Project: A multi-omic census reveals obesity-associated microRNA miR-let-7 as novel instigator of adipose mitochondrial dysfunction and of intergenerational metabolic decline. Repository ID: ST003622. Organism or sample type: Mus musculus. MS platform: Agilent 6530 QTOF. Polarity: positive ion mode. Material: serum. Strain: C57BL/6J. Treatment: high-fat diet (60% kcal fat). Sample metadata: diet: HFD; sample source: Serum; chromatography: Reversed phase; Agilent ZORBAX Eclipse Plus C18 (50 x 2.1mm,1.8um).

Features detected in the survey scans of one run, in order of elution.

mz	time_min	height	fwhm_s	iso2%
216.835	0.95	6.7e2	2	-
860.568	0.95	6.6e2	9	-
606.569	0.95	6.6e2	4	-
198.862	0.95	3.8e3	10	-
376.928	0.95	3.3e3	8	-
492.845	0.95	2.1e3	7	-
151.047	0.95	1.6e3	3	-
285.901	0.95	1.4e3	5	-
272.795	0.95	1.3e3	9	-
84.045	0.95	1.3e3	2	-
164.030	0.95	1.3e3	3	-
448.668	0.95	1.1e3	3	-
287.903	0.95	1.1e3	1	-
316.779	0.95	1.0e3	3	-
270.798	0.95	1.0e3	8	-
345.860	0.95	1.0e3	2	-
548.610	0.95	9.5e2	2	-
498.838	0.95	9.0e2	9	-
301.877	0.95	7.6e2	4	-
612.756	0.95	7.6e2	2	-
786.625	0.95	7.4e2	3	-
788.629	0.95	6.8e2	1	-
378.926	0.96	3.0e3	8	-
221.029	0.96	2.6e3	6	-
102.055	0.96	2.6e3	2	-
496.839	0.96	1.8e3	8	-
214.056	0.96	1.8e3	6	-
97.029	0.96	1.6e3	4	-
285.904	0.96	1.5e3	9	-
134.044	0.96	1.5e3	5	-
448.672	0.96	9.9e2	4	-
334.942	0.96	9.6e2	8	-
508.821	0.96	7.7e2	8	-
494.843	0.96	3.2e3	9	-
309.132	0.96	2.9e3	1	-
85.029	0.96	2.7e3	4	-
496.842	0.96	2.0e3	4	-
374.737	0.96	1.8e3	9	-
74.061	0.96	1.5e3	2	-
98.984	0.96	1.5e3	3	-
441.076	0.96	8.4e2	3	-
552.801	0.96	7.3e2	6	-
245.074	0.97	3.0e3	4	-
292.198	0.97	2.5e3	5	-
126.022	0.97	2.4e3	3	-
164.928	0.97	2.0e3	2	-
258.817	0.97	1.6e3	8	-
159.077	0.97	1.5e3	2	-
141.072	0.97	1.4e3	6	-
185.961	0.97	1.1e3	8	-
350.051	0.97	1.0e3	2	-
227.944	0.97	1.0e3	10	-
512.813	0.97	1.0e3	5	-
320.967	0.97	4.0e3	8	-
127.039	0.97	2.7e3	5	-
365.106	0.97	1.1e3	4	-
134.115	0.97	7.2e2	3	-
152.031	0.98	1.7e3	3	-
76.076	0.98	1.4e3	2	-
103.042	0.98	1.1e3	3	-
167.071	0.98	8.3e2	2	-
263.077	0.99	1.7e3	10	-
163.061	0.99	1.3e3	4	-
157.096	0.99	1.1e3	3	-
316.113	0.99	1.0e3	2	-
180.904	0.99	6.8e2	3	-
471.058	0.99	2.8e3	3	-
83.022	0.99	2.4e3	6	-
204.151	0.99	1.6e3	3	-
301.173	0.99	1.2e3	3	-
192.027	0.99	1.1e3	3	-
572.981	0.99	9.1e2	3	-
171.033	0.99	8.8e2	2	-
332.752	0.99	8.0e2	6	-
490.654	0.99	7.7e2	9	-
281.172	1.00	2.9e3	5	-
493.040	1.00	1.9e3	4	-
515.021	1.00	1.8e3	3	-
320.227	1.00	1.6e3	2	-
212.017	1.00	9.3e2	3	-
402.944	1.00	9.2e2	3	-
191.150	1.00	8.9e2	3	-
280.844	1.00	8.4e2	4	-
158.042	1.00	7.9e2	5	-
176.109	1.00	2.0e3	3	-
276.120	1.00	2.0e3	4	-
181.016	1.00	1.8e3	4	-
298.099	1.00	1.5e3	3	-
200.069	1.00	1.5e3	2	-
172.029	1.00	1.3e3	3	-
334.119	1.00	8.1e2	2	-
90.056	1.01	3.1e3	4	-
276.117	1.01	2.5e3	2	-
176.041	1.01	2.2e3	3	-
58.066	1.01	1.4e3	4	-
285.129	1.01	8.3e2	2	-
530.992	1.01	7.6e2	2	-
191.044	1.01	1.9e3	2	-
510.818	1.01	1.2e3	6	-
160.034	1.01	1.0e3	3	-
